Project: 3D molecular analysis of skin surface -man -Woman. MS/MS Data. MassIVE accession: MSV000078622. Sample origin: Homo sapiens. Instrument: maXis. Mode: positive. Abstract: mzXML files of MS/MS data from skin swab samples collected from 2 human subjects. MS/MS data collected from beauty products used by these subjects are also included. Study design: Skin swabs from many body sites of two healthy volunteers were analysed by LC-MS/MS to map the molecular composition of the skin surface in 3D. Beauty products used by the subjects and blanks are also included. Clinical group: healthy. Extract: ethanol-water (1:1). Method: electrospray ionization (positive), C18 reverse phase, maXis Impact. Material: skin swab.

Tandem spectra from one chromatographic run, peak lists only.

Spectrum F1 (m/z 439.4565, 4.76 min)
{pk 437.2561 100, pk 155.0980 97, pk 351.0035 92, pk 279.9886 81, pk 365.2136 78, pk 437.2046 75, pk 340.9773 73, pk 352.0966 73, pk 326.1978 71, pk 229.1182 68}

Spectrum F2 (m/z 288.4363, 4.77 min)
{pk 286.2891 100, pk 188.1327 99, pk 137.0952 51, pk 163.1418 51, pk 249.1576 50, pk 213.1080 49, pk 205.9937 45, pk 240.0277 45, pk 215.0528 44, pk 112.9169 43}

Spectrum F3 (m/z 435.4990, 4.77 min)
{pk 433.2694 100, pk 357.2042 64, pk 111.0807 60, pk 216.0665 59, pk 316.9246 58, pk 237.0620 52, pk 194.8676 49, pk 417.2589 48, pk 123.0179 47, pk 397.1880 47}

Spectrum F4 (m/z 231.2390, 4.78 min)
{pk 229.1273 100, pk 135.0827 98, pk 213.1196 90, pk 151.0313 80, pk 158.8423 78, pk 159.1560 78, pk 143.9945 73, pk 229.1063 73, pk 174.0405 71, pk 215.1024 71}

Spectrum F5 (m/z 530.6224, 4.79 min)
{pk 441.3877 100, pk 296.7602 93, pk 190.1248 84, pk 311.2015 83, pk 527.9215 80, pk 277.1028 79, pk 441.2790 79, pk 234.0692 75, pk 249.1608 73, pk 143.0695 72}

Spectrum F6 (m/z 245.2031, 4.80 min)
{pk 171.1232 100, pk 159.0806 85, pk 227.9902 67, pk 214.1054 64, pk 145.0181 62, pk 199.9866 61, pk 226.9788 61, pk 193.0552 58, pk 161.9823 56, pk 184.1043 56}

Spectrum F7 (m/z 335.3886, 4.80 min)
{pk 162.9715 100, pk 277.0001 98, pk 245.0756 93, pk 218.1069 89, pk 157.0842 85, pk 241.9643 85, pk 244.9978 84, pk 286.9163 82, pk 146.0672 80, pk 317.2008 78}

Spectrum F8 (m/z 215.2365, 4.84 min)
{pk 105.0534 100, pk 174.0928 29, pk 158.0257 28, pk 171.9962 27, pk 164.1088 26, pk 213.1409 26, pk 156.8174 25, pk 162.1317 24, pk 187.9634 23, pk 195.1425 23}

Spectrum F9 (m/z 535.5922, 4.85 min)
{pk 398.1594 100, pk 125.0075 98, pk 95.0498 91, pk 225.1567 86, pk 454.9338 86, pk 517.1323 86, pk 267.1442 83, pk 299.1848 76, pk 169.0989 72, pk 260.1335 72}

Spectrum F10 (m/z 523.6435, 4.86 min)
{pk 520.9220 100, pk 521.3383 91, pk 405.8992 87, pk 520.3363 71, pk 194.0960 70, pk 518.2686 64, pk 265.1381 59, pk 382.9849 59, pk 296.1603 58, pk 137.0555 55}

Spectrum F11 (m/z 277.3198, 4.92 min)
{pk 91.9312 100, pk 221.1232 100, pk 221.0729 88, pk 238.0830 83, pk 217.0852 79, pk 196.0301 78, pk 237.0035 74, pk 219.0186 72, pk 212.0401 69, pk 257.1669 67}

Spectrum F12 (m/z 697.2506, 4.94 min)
{pk 695.3445 100, pk 642.5905 49, pk 600.8606 46, pk 651.9405 40, pk 243.1480 37, pk 652.4690 37, pk 320.0670 36, pk 333.1777 36, pk 599.3837 36, pk 621.2974 36}

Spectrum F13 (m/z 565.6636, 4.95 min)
{pk 563.3509 100, pk 89.0637 48, pk 392.1748 46, pk 250.1603 42, pk 144.8863 40, pk 243.1077 39, pk 564.1555 39, pk 550.9484 38, pk 240.9964 38, pk 482.7331 38}

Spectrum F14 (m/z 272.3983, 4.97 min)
{pk 254.2428 100, pk 166.9814 48, pk 255.2437 39, pk 95.0848 37, pk 135.1151 32, pk 226.1463 32, pk 163.9510 31, pk 236.8906 31, pk 231.9462 28, pk 270.1679 27}

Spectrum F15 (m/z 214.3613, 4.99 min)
{pk 212.1998 100, pk 159.1183 84, pk 159.0480 73, pk 187.1215 67, pk 143.0457 57, pk 185.9204 29, pk 185.9991 18}

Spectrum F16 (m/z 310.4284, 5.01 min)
{pk 308.1934 100, pk 241.1293 96, pk 294.2187 96, pk 294.7513 93, pk 266.0203 85, pk 281.8996 80, pk 223.0389 76, pk 137.9772 74, pk 248.9691 72, pk 277.2153 72}

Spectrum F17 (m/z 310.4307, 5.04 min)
{pk 111.0743 100, pk 225.1329 98, pk 221.0253 85, pk 208.0922 79, pk 290.1644 69, pk 175.0235 67, pk 245.0912 65, pk 219.0099 63, pk 119.0883 58}

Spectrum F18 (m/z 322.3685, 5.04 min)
{pk 140.0387 100, pk 289.1315 52, pk 203.0654 50, pk 112.9634 48, pk 287.1354 46, pk 305.2209 46, pk 301.1465 45, pk 320.1561 44, pk 227.1107 41, pk 189.9053 39}

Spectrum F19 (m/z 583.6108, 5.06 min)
{pk 545.9632 100, pk 324.1743 85, pk 580.3301 75, pk 146.0914 74, pk 287.1188 72, pk 261.1394 71, pk 185.1156 69, pk 581.3192 66, pk 380.1093 63, pk 566.3372 63}

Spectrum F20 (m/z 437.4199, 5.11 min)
{pk 435.2726 100, pk 221.1503 37, pk 220.9461 35, pk 224.1251 32, pk 351.0001 31, pk 401.7294 31, pk 405.3027 29, pk 157.0519 28, pk 435.2087 28, pk 207.0289 27}

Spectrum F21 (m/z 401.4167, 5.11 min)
{pk 384.1273 100, pk 399.2221 100, pk 217.0651 90, pk 390.7148 86, pk 211.1317 83, pk 299.1921 81, pk 101.1146 78, pk 270.2432 78, pk 292.3584 78, pk 317.0877 76}

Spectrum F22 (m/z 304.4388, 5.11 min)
{pk 245.0758 100, pk 137.0580 61, pk 289.2435 61, pk 302.1767 55, pk 223.0481 54, pk 245.9831 53, pk 302.2597 51, pk 128.9810 47, pk 287.1930 47, pk 98.0135 43}

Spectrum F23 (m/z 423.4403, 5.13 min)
{pk 421.2150 100, pk 286.9806 74, pk 353.2516 63, pk 156.0039 61, pk 421.2536 59, pk 170.0838 57, pk 323.2221 55, pk 379.8921 55, pk 411.6729 55, pk 384.1858 54}

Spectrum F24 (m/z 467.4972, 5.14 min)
{pk 406.9268 100, pk 465.2375 87, pk 407.2159 81, pk 121.1054 75, pk 455.7371 75, pk 464.7612 75, pk 262.9722 70, pk 372.9856 65, pk 257.2377 62, pk 171.1364 61}

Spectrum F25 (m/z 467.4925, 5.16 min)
{pk 465.2508 100, pk 156.9424 96, pk 171.1373 94, pk 287.1596 89, pk 382.2581 83, pk 175.1108 78, pk 178.1253 76, pk 374.9600 72, pk 335.1864 70, pk 208.0984 69}

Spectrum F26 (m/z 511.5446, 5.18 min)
{pk 509.3041 100, pk 127.0765 84, pk 254.0726 67, pk 436.9854 62, pk 162.1322 61, pk 323.0797 54, pk 508.3571 53, pk 364.9789 52, pk 179.9893 51, pk 273.1595 51}

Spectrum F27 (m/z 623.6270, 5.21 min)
{pk 125.0770 100, pk 407.1725 89, pk 135.0091 80, pk 411.9246 75, pk 248.1417 73, pk 543.1411 72, pk 561.2924 72, pk 399.1580 70, pk 264.9221 66, pk 618.2383 59}

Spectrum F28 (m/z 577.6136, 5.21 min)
{pk 575.3326 100, pk 555.1760 51, pk 465.7321 45, pk 292.1583 43, pk 294.2162 43, pk 520.1703 42, pk 277.1400 41, pk 133.1016 37, pk 227.1186 37, pk 516.9708 36}

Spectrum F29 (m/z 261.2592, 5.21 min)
{pk 259.0771 100, pk 258.7243 75, pk 193.0530 65, pk 159.0635 57, pk 197.8739 57, pk 130.0818 55, pk 108.1376 52, pk 241.0034 48, pk 259.1117 44, pk 220.9023 43}

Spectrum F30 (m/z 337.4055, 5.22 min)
{pk 249.0201 100, pk 289.1392 77, pk 263.0502 75, pk 335.2274 71, pk 131.0026 65, pk 276.9148 62, pk 245.0053 61, pk 139.0478 59, pk 201.0522 59, pk 316.7094 59}

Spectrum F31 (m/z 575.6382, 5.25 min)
{pk 387.2389 100, pk 227.1256 83, pk 539.3187 72, pk 557.3331 69, pk 245.1329 58, pk 369.2289 53, pk 415.2313 41, pk 558.3429 39, pk 573.2888 35, pk 214.1053 33}

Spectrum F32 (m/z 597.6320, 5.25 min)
{pk 595.3309 100, pk 389.2251 47, pk 567.2744 41, pk 595.3979 41, pk 525.2956 38, pk 402.1039 37, pk 553.6514 36, pk 211.0794 36, pk 329.1259 36, pk 194.0656 35}

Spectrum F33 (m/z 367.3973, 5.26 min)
{pk 365.6775 100, pk 318.6731 84, pk 309.2422 79, pk 263.1235 67, pk 331.1966 66, pk 111.0072 63, pk 330.2097 61, pk 297.6793 60, pk 288.1916 58, pk 365.1032 57}

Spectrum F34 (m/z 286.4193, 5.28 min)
{pk 268.2617 100, pk 233.1019 16, pk 116.1042 15, pk 158.9299 12, pk 168.0758 11, pk 192.9832 11, pk 198.2120 10, pk 240.2309 10, pk 250.2484 9, pk 216.2008 9}

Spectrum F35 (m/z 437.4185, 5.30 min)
{pk 419.1794 100, pk 351.1079 92, pk 361.0086 87, pk 193.9714 82, pk 395.0568 81, pk 249.0288 73, pk 263.0139 71, pk 306.6653 66, pk 159.9979 65, pk 111.9737 63}

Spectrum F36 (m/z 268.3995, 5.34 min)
{pk 227.0832 100, pk 236.0890 94, pk 81.9954 76, pk 105.0700 71, pk 228.0862 71, pk 178.0532 69, pk 251.2000 68, pk 124.9875 65, pk 238.0831 62, pk 205.0607 57}

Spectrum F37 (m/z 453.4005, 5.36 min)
{pk 451.2550 100, pk 205.7711 81, pk 323.1719 78, pk 127.1099 72, pk 226.8920 67, pk 450.2949 67, pk 416.1908 66, pk 359.1286 64, pk 137.0533 63, pk 285.7112 63}

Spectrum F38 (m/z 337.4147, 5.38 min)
{pk 335.2171 100, pk 253.0550 27, pk 317.2614 26, pk 279.1538 24, pk 289.1420 23, pk 285.2607 22, pk 309.1656 22, pk 211.0623 22, pk 269.0995 21, pk 312.9628 20}

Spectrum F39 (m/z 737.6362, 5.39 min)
{pk 734.4539 100, pk 735.4219 94, pk 728.8617 86, pk 670.3083 80, pk 347.2451 77, pk 380.9904 77, pk 515.2704 76, pk 614.6356 76, pk 735.3206 76, pk 171.0817 74}

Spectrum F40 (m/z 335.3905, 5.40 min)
{pk 260.0023 100, pk 240.1234 85, pk 297.0826 78, pk 235.9422 75, pk 263.1271 73, pk 319.1746 71, pk 324.7263 71, pk 220.1306 69, pk 215.2455 67, pk 247.1204 65}

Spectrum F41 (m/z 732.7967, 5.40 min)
{pk 730.3906 100, pk 647.3010 64, pk 217.0417 64, pk 305.1656 43, pk 407.1516 42, pk 342.2022 41, pk 289.0100 40, pk 729.8828 40, pk 499.2807 38, pk 133.0668 37}

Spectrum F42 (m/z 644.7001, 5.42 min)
{pk 321.1756 100, pk 642.2965 98, pk 318.1269 93, pk 584.8160 89, pk 346.9375 85, pk 444.9738 84, pk 623.6318 82, pk 232.2100 80, pk 331.1547 80, pk 347.1911 80}

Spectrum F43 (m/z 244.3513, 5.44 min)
{pk 226.2134 100, pk 227.2002 96, pk 183.1729 82, pk 220.9166 55, pk 165.0178 54, pk 160.0460 53, pk 185.1249 46, pk 172.0722 46, pk 184.9019 44, pk 198.9891 42}

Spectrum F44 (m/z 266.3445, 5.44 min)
{pk 179.0133 100, pk 227.1080 89, pk 264.1902 89, pk 176.0255 81, pk 259.1369 79, pk 87.0474 74, pk 91.0142 72, pk 115.0349 66, pk 179.0532 38}

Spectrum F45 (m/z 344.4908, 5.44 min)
{pk 308.2889 100, pk 309.2963 55, pk 326.3101 55, pk 225.2186 54, pk 300.1326 46, pk 242.2464 41, pk 176.0360 38, pk 243.2602 38, pk 141.0893 37, pk 228.1888 37}

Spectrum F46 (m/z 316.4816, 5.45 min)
{pk 224.9332 100, pk 143.0126 85, pk 297.2028 83, pk 139.1086 81, pk 149.9038 81, pk 287.1594 77, pk 257.9659 70, pk 269.2596 66, pk 270.1353 64, pk 229.1035 62}

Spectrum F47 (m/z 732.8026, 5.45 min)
{pk 716.9637 100, pk 154.9693 95, pk 334.9203 95, pk 420.2602 84, pk 536.4784 84, pk 199.1688 82, pk 366.2986 82, pk 657.6443 82, pk 412.9498 80, pk 644.3835 75}

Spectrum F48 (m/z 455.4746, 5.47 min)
{pk 453.2303 100, pk 355.1656 61, pk 293.0327 60, pk 292.1750 59, pk 241.1174 57, pk 267.2067 56, pk 430.9744 54, pk 237.1083 49, pk 381.9429 49, pk 358.8500 46}

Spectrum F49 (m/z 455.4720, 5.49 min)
{pk 413.2776 100, pk 191.1361 96, pk 447.1173 81, pk 177.1255 76, pk 421.9713 73, pk 250.8885 72, pk 315.1528 72, pk 281.1356 71, pk 174.0407 68, pk 434.2522 67}

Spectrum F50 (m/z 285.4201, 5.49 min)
{pk 112.0245 100, pk 215.0560 98, pk 245.8211 95, pk 268.0921 87, pk 255.0692 85, pk 243.0958 82, pk 283.0506 80, pk 150.9729 76, pk 228.0537 76, pk 223.1256 73}

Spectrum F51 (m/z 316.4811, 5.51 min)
{pk 139.1533 100, pk 181.9780 89, pk 180.1733 86, pk 298.0337 83, pk 240.1082 82, pk 208.2620 77, pk 243.1113 76, pk 298.3120 73, pk 272.2917 70, pk 227.8013 69}

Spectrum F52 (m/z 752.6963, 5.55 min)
{pk 437.1915 100, pk 438.1973 52, pk 337.0995 38, pk 338.1040 13, pk 440.2058 11, pk 639.9915 11, pk 439.2503 10, pk 351.0039 10, pk 437.0636 9, pk 730.0657 9}

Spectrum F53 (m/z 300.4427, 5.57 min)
{pk 282.2794 100, pk 283.2821 30, pk 265.2650 20, pk 254.2339 16, pk 264.1093 15, pk 273.0670 15, pk 135.1198 15, pk 257.2395 14, pk 298.1331 13, pk 212.2058 12}

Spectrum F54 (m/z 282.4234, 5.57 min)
{pk 263.2369 100, pk 109.1079 80, pk 166.9738 80, pk 125.0879 76, pk 221.9945 72, pk 139.1156 60, pk 280.1921 54, pk 265.0317 30, pk 267.0049 30, pk 77.0318 10}

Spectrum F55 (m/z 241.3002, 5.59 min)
{pk 202.1141 100, pk 107.0826 98, pk 77.9847 94, pk 204.9129 92, pk 234.0663 92, pk 119.0841 90, pk 221.0201 90, pk 219.7470 88, pk 223.0600 86, pk 223.1967 78}

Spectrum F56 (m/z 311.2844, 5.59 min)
{pk 142.9340 100, pk 309.1378 72, pk 107.9636 70, pk 309.1495 70, pk 151.0119 66, pk 293.1756 66, pk 309.2039 66, pk 279.2270 65, pk 225.0436 62, pk 152.1191 61}

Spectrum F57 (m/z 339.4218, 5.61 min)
{pk 337.1008 100, pk 111.0786 8, pk 319.1425 7, pk 323.1218 6, pk 323.1576 6, pk 325.1172 6, pk 206.7970 6, pk 305.1099 6, pk 248.0753 5, pk 337.2016 5}

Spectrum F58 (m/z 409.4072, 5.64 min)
{pk 387.2104 100, pk 164.1039 95, pk 201.9302 84, pk 352.2276 83, pk 367.0719 83, pk 338.1506 78, pk 311.2086 76, pk 326.2124 72, pk 369.0723 72, pk 209.1788 71}

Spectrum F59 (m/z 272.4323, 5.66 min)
{pk 127.0382 100, pk 96.0906 89, pk 158.9528 87, pk 254.2814 85, pk 218.1571 83, pk 217.2000 81, pk 177.9127 56, pk 140.1101 50, pk 185.0074 48, pk 253.1816 41}

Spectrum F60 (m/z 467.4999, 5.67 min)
{pk 465.2418 100, pk 223.0778 52, pk 239.0547 52, pk 261.8859 47, pk 137.0906 46, pk 346.1315 45, pk 411.7295 44, pk 327.0827 43, pk 428.1038 43, pk 413.8155 42}

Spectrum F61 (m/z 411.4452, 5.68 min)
{pk 334.9854 100, pk 402.1399 95, pk 405.1782 82, pk 289.1485 78, pk 199.0647 77, pk 244.9978 77, pk 409.2819 75, pk 225.0434 73, pk 338.7506 73, pk 372.2516 73}

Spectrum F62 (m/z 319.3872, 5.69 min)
{pk 163.1214 100, pk 119.0905 80, pk 299.1540 70, pk 291.2399 68, pk 317.2008 64, pk 275.1915 63, pk 176.2075 61, pk 138.9817 58, pk 317.3201 58, pk 157.0967 56}

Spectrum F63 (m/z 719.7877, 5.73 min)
{pk 531.3293 100, pk 91.0560 93, pk 374.2359 88, pk 447.0038 81, pk 716.5007 81, pk 321.1687 76, pk 459.2999 76, pk 607.3079 76, pk 705.3276 74, pk 139.1063 72}

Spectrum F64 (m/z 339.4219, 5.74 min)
{pk 337.1100 100, pk 299.1649 83, pk 282.2795 76, pk 217.0917 56, pk 237.1421 47, pk 263.2533 47, pk 209.1388 46, pk 270.1388 44, pk 309.6734 44, pk 162.1346 43}

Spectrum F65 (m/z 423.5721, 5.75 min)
{pk 320.2912 100, pk 321.2996 70, pk 389.8506 42, pk 358.2173 35, pk 230.1077 34, pk 418.9075 34, pk 386.6630 32, pk 317.9107 30, pk 381.1658 29, pk 382.2271 29}

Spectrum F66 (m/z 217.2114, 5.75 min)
{pk 178.9762 100, pk 126.9576 80, pk 160.0386 65, pk 199.1353 60, pk 140.0514 35, pk 113.9832 11}

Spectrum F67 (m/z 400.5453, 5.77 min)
{pk 281.2408 100, pk 342.3094 37, pk 398.6688 37, pk 383.3092 33, pk 206.0540 31, pk 282.2428 29, pk 84.0004 28, pk 331.2708 28, pk 398.2835 28, pk 263.8670 27}

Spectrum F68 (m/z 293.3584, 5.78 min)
{pk 160.1346 100, pk 273.2125 71, pk 140.1022 56, pk 231.1592 56, pk 102.0895 55, pk 219.1783 55, pk 179.1412 54, pk 264.1095 54, pk 223.1048 52, pk 161.1329 46}

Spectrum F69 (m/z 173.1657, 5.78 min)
{pk 146.1204 100, pk 153.1246 85, pk 131.9983 80, pk 116.9680 75, pk 130.9956 75, pk 130.0454 56, pk 130.0227 36}

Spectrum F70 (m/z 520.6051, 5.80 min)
{pk 104.1098 100, pk 184.0685 81, pk 124.9976 37, pk 200.0939 33, pk 315.0150 28, pk 196.1337 26, pk 125.0924 24, pk 385.2828 24, pk 477.2022 24, pk 107.8583 23}

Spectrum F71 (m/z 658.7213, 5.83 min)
{pk 382.9972 100, pk 107.0455 98, pk 599.3212 93, pk 224.9958 82, pk 655.3470 82, pk 610.5922 77, pk 640.3840 77, pk 275.1621 74, pk 336.2762 72, pk 489.2742 72}

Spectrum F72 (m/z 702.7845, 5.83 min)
{pk 134.9997 100, pk 699.4279 100, pk 107.0826 98, pk 277.1626 98, pk 353.2778 98, pk 411.2169 98, pk 641.4419 98, pk 203.1053 93, pk 361.2170 93, pk 227.1889 91}

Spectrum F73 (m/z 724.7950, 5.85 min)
{pk 196.9286 100, pk 680.3865 97, pk 706.9872 91, pk 707.0771 89, pk 223.1254 86, pk 167.0946 82, pk 289.0574 82, pk 659.4364 82, pk 297.1444 79, pk 721.9056 75}

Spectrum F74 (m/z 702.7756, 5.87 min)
{pk 540.3151 100, pk 699.9330 99, pk 658.8389 90, pk 250.1513 75, pk 421.1213 75, pk 657.3586 75, pk 640.5604 74, pk 699.4929 72, pk 566.0438 71, pk 597.9874 71}

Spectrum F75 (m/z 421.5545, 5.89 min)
{pk 253.1784 100, pk 320.2882 92, pk 318.2696 90, pk 379.1362 80, pk 419.2123 80, pk 355.1653 78, pk 297.2953 72, pk 363.3264 72, pk 419.2443 72, pk 250.0569 70}

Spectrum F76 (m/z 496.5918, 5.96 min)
{pk 104.1072 100, pk 475.9340 58, pk 452.2356 49, pk 184.0756 48, pk 178.9282 45, pk 309.1764 45, pk 493.2022 40, pk 395.3385 39, pk 461.2551 38, pk 476.2683 38}

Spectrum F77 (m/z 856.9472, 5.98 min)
{pk 855.4351 100, pk 227.2041 69, pk 233.0751 59, pk 509.2812 58, pk 696.8768 58, pk 357.1559 55, pk 608.0731 54, pk 810.5130 54, pk 834.8882 54, pk 854.5390 54}

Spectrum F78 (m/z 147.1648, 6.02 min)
{pk 114.0808 100, pk 111.9802 94, pk 144.9904 94, pk 129.1124 83, pk 120.1069 77, pk 132.0795 77, pk 103.9616 75, pk 105.9511 68, pk 135.1037 66, pk 133.9659 62}

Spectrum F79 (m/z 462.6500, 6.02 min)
{pk 356.3428 100, pk 459.0395 89, pk 366.2111 86, pk 443.3174 85, pk 179.0639 82, pk 142.9420 77, pk 287.9557 71, pk 397.1602 71, pk 158.9905 66, pk 237.1328 66}

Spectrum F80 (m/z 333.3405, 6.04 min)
{pk 253.2120 100, pk 201.8738 40, pk 254.2220 34, pk 112.9910 28, pk 283.2547 27, pk 244.9607 26, pk 218.9602 24, pk 290.1614 23, pk 148.9577 17, pk 125.0968 16}

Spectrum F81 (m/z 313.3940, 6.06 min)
{pk 106.0823 100, pk 250.0981 52, pk 145.0352 49, pk 306.8402 45, pk 113.1286 44, pk 290.1888 43, pk 311.1687 43, pk 253.8916 41, pk 221.1505 40, pk 125.0969 39}

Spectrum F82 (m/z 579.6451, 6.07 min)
{pk 577.3950 100, pk 264.2001 56, pk 345.8638 46, pk 577.3335 46, pk 338.0815 45, pk 425.2436 40, pk 187.1110 37, pk 267.1547 37, pk 563.3538 37, pk 463.2872 34}

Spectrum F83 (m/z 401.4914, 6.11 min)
{pk 283.2582 100, pk 399.2447 75, pk 360.6727 65, pk 273.0636 64, pk 313.1670 64, pk 290.9686 59, pk 359.1400 59, pk 281.9467 58, pk 115.0882 57, pk 171.1338 53}

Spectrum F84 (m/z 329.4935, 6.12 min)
{pk 310.3067 100, pk 268.2744 38, pk 167.0175 37, pk 281.9167 36, pk 327.1944 34, pk 311.3035 32, pk 228.1407 28, pk 261.1909 27, pk 262.9593 27, pk 171.0740 26}

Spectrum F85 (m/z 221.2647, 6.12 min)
{pk 182.9589 100, pk 105.9798 56, pk 137.0580 56, pk 116.0229 53, pk 161.0468 51, pk 202.0349 51, pk 164.9948 50, pk 191.0397 49, pk 199.1014 49, pk 168.1870 42}

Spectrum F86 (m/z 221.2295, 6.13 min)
{pk 203.9057 100, pk 164.0784 87, pk 179.1036 87, pk 181.0448 69, pk 134.9995 67, pk 203.1024 67, pk 177.0485 61, pk 192.1219 31}

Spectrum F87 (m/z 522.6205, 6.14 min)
{pk 184.0683 100, pk 515.1663 95, pk 512.3069 68, pk 200.8458 62, pk 502.1746 56, pk 507.3019 56, pk 127.1099 54, pk 479.2686 54, pk 417.2142 53, pk 445.2757 53}

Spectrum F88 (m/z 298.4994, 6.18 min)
{pk 280.1523 100, pk 119.0994 77, pk 257.1550 76, pk 156.0886 73, pk 296.2639 67, pk 187.9148 56, pk 240.2408 56, pk 258.2730 56, pk 296.1508 56, pk 216.9569 53}

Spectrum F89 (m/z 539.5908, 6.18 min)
{pk 537.3187 100, pk 213.1200 79, pk 245.1322 75, pk 537.3733 75, pk 111.0809 72, pk 201.9220 71, pk 353.2351 71, pk 410.2253 69, pk 166.1086 68, pk 188.1030 66}

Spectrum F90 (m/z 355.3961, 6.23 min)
{pk 107.0711 100, pk 329.2781 40, pk 316.1567 37, pk 308.0367 36, pk 89.0583 33, pk 108.0691 31, pk 187.0299 31, pk 353.3085 31, pk 188.0238 31, pk 126.9037 30}

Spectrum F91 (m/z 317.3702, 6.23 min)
{pk 315.2092 100, pk 209.1847 58, pk 216.1164 56, pk 315.3859 51, pk 296.1917 49, pk 315.1031 49, pk 135.0042 46, pk 236.0096 46, pk 151.0902 42, pk 289.1320 35}

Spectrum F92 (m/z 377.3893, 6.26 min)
{pk 297.2392 100, pk 263.1081 25, pk 250.0855 24, pk 337.0433 21, pk 187.1464 17, pk 298.2354 16, pk 317.2051 16, pk 265.2534 15, pk 199.0988 15, pk 255.1170 15}

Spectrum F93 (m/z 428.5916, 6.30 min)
{pk 309.2719 100, pk 309.3056 94, pk 311.2859 87, pk 418.2311 66, pk 411.3299 64, pk 113.0587 61, pk 241.1698 59, pk 224.1282 57, pk 376.6761 57, pk 173.0602 53}

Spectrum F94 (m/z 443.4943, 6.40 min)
{pk 363.3098 100, pk 364.3089 29, pk 195.1193 25, pk 130.0907 13, pk 227.1964 13, pk 215.1638 12, pk 409.2462 11, pk 240.9875 9, pk 248.9098 9, pk 409.7575 9}

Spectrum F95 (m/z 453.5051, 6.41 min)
{pk 227.1958 100, pk 136.9178 99, pk 121.8665 74, pk 430.1896 64, pk 451.7639 62, pk 134.9973 61, pk 389.2060 61, pk 428.1574 59, pk 451.2224 59, pk 387.1596 58}

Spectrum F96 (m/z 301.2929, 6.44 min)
{pk 153.0927 100, pk 229.0224 78, pk 254.2405 78, pk 239.1380 73, pk 153.0652 59, pk 298.2537 55, pk 263.1920 51, pk 217.1153 45, pk 245.1478 45, pk 268.3138 37}

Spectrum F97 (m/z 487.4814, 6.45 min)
{pk 407.3382 100, pk 142.9366 68, pk 146.0915 61, pk 239.1473 48, pk 353.2633 48, pk 408.3528 48, pk 222.9648 45, pk 407.1722 45, pk 361.9099 44, pk 452.1891 44}

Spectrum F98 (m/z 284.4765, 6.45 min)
{pk 192.0754 100, pk 264.1613 100, pk 231.2077 90, pk 227.0513 70, pk 109.0934 64, pk 149.0210 64, pk 244.9859 64, pk 267.1710 60, pk 174.8476 58, pk 173.1468 34}

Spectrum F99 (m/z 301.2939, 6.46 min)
{pk 245.0813 100, pk 190.9958 62, pk 141.9580 58, pk 223.1998 52, pk 271.0584 52, pk 177.9208 51, pk 229.0312 51, pk 298.7485 45, pk 265.2553 44, pk 258.2473 41}

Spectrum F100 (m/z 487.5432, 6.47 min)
{pk 407.3336 100, pk 485.2889 62, pk 239.1487 49, pk 408.3416 43, pk 301.2666 28, pk 111.0745 25, pk 260.1694 20, pk 485.7903 20, pk 214.2193 18, pk 485.3695 17}
